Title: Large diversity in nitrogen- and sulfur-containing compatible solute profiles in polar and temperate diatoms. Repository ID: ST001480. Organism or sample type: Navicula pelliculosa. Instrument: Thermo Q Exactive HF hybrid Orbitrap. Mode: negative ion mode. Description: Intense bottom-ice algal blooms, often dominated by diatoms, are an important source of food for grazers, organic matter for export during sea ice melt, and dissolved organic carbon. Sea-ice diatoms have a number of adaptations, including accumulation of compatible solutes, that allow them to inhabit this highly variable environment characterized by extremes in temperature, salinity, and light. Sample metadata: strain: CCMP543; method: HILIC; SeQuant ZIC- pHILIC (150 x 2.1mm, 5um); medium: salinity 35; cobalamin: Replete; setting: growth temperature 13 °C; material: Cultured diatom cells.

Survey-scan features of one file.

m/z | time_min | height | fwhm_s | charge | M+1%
60.957 | 13.58 | 3.2e5 | 32 | - | -
314.876 | 13.61 | 4.9e5 | 19 | - | -
96.983 | 13.61 | 4.6e5 | 7 | - | -
97.047 | 13.61 | 4.0e5 | 18 | - | -
60.869 | 13.62 | 4.8e5 | 6 | - | -
95.951 | 13.64 | 5.3e5 | 16 | - | -
218.905 | 13.64 | 3.4e5 | 12 | - | -
107.024 | 13.66 | 6.9e5 | 7 | - | -
130.040 | 13.66 | 6.9e5 | 13 | - | -
191.013 | 13.66 | 6.1e5 | 12 | - | -
82.040 | 13.66 | 5.9e5 | 9 | - | -
163.062 | 13.66 | 5.8e5 | 7 | - | -
81.045 | 13.66 | 5.7e5 | 6 | - | -
128.034 | 13.66 | 5.6e5 | 18 | - | -
96.889 | 13.66 | 4.4e5 | 13 | - | -
137.940 | 13.67 | 2.8e5 | 13 | - | -
218.894 | 13.67 | 2.0e5 | 10 | - | -
236.884 | 13.72 | 4.8e5 | 25 | - | -
255.233 | 13.73 | 3.7e5 | 26 | - | -
337.906 | 13.73 | 2.6e5 | 21 | - | -
157.123 | 13.73 | 2.4e5 | 11 | - | -
152.917 | 13.75 | 5.1e5 | 12 | - | -
92.050 | 13.75 | 3.1e5 | 9 | - | -
61.010 | 13.77 | 1.8e5 | 13 | - | -
60.869 | 13.83 | 5.1e5 | 11 | - | -
259.023 | 13.83 | 2.8e5 | 32 | - | -
88.003 | 13.88 | 1.8e5 | 30 | - | -
214.078 | 13.88 | 1.6e5 | 9 | - | -
114.935 | 13.88 | 1.6e5 | 17 | - | -
60.978 | 13.90 | 2.9e5 | 13 | - | -
76.969 | 13.91 | 3.8e5 | 43 | - | -
87.019 | 13.91 | 1.4e5 | 12 | - | -
196.885 | 13.93 | 3.3e5 | 24 | - | -
141.001 | 13.93 | 1.6e5 | 33 | - | -
336.859 | 13.94 | 1.9e5 | 14 | - | -
339.905 | 13.94 | 1.3e5 | 24 | - | -
87.008 | 13.96 | 2.1e5 | 16 | - | -
137.035 | 13.96 | 1.2e5 | 9 | - | -
228.070 | 13.96 | 1.1e5 | 10 | - | -
149.008 | 13.99 | 2.0e5 | 15 | - | -
238.879 | 13.99 | 1.9e5 | 17 | - | -
165.040 | 13.99 | 1.2e5 | 5 | - | -
150.030 | 13.99 | 1.0e5 | 4 | - | -
81.045 | 14.01 | 5.3e5 | 13 | - | -
61.027 | 14.01 | 3.2e5 | 17 | - | -
133.013 | 14.01 | 2.2e5 | 8 | - | -
214.081 | 14.02 | 2.0e5 | 10 | - | -
195.992 | 14.02 | 1.6e5 | 13 | - | -
95.979 | 14.02 | 1.5e5 | 83 | - | -
283.264 | 14.06 | 2.4e5 | 29 | - | -
312.856 | 14.06 | 1.1e5 | 8 | - | -
117.018 | 14.07 | 1.8e5 | 10 | - | -
114.935 | 14.07 | 1.6e5 | 9 | - | -
146.071 | 14.10 | 2.5e5 | 11 | - | -
134.071 | 14.10 | 2.0e5 | 11 | - | -
82.029 | 14.12 | 6.6e5 | 4 | - | -
148.051 | 14.12 | 6.4e5 | 4 | - | -
163.062 | 14.12 | 6.3e5 | 4 | - | -
122.035 | 14.12 | 6.3e5 | 11 | - | -
82.040 | 14.12 | 6.1e5 | 4 | - | -
159.067 | 14.12 | 5.2e5 | 7 | - | -
123.055 | 14.12 | 5.2e5 | 5 | - | -
108.019 | 14.12 | 4.9e5 | 10 | - | -
110.035 | 14.12 | 4.6e5 | 8 | - | -
107.024 | 14.12 | 4.2e5 | 5 | - | -
186.078 | 14.12 | 4.0e5 | 7 | - | -
111.055 | 14.12 | 3.9e5 | 6 | - | -
124.051 | 14.12 | 3.8e5 | 16 | - | -
95.024 | 14.12 | 3.7e5 | 10 | - | -
147.067 | 14.12 | 3.5e5 | 11 | - | -
125.035 | 14.12 | 3.1e5 | 15 | - | -
138.066 | 14.12 | 2.8e5 | 16 | - | -
111.019 | 14.12 | 2.7e5 | 7 | - | -
149.046 | 14.12 | 2.4e5 | 23 | - | -
198.078 | 14.12 | 2.4e5 | 30 | - | -
116.024 | 14.12 | 2.3e5 | 22 | - | -
173.046 | 14.12 | 2.2e5 | 16 | - | -
61.010 | 14.12 | 2.1e5 | 8 | - | -
216.089 | 14.12 | 1.8e5 | 20 | - | -
190.073 | 14.12 | 1.7e5 | 12 | - | -
73.028 | 14.14 | 1.6e5 | 11 | - | -
138.937 | 14.14 | 8.8e4 | 10 | - | -
227.434 | 14.15 | 1.9e5 | 8 | - | -
115.039 | 14.15 | 1.5e5 | 17 | - | -
194.905 | 14.17 | 2.6e5 | 96 | - | -
123.901 | 14.17 | 1.2e5 | 13 | - | -
189.040 | 14.18 | 2.1e5 | 13 | - | -
114.019 | 14.18 | 2.0e5 | 11 | - | -
234.923 | 14.18 | 1.3e5 | 19 | - | -
146.024 | 14.18 | 9.5e4 | 8 | - | -
136.051 | 14.20 | 6.4e5 | 5 | - | -
105.045 | 14.20 | 5.4e5 | 17 | - | -
134.035 | 14.20 | 5.3e5 | 8 | - | -
171.067 | 14.20 | 4.6e5 | 8 | - | -
150.066 | 14.20 | 4.1e5 | 8 | - | -
139.050 | 14.20 | 1.3e5 | 12 | - | -
108.056 | 14.20 | 1.2e5 | 4 | - | -
130.040 | 14.21 | 6.7e5 | 8 | - | -
118.040 | 14.21 | 6.0e5 | 8 | - | -
228.089 | 14.21 | 1.2e5 | 6 | - | -
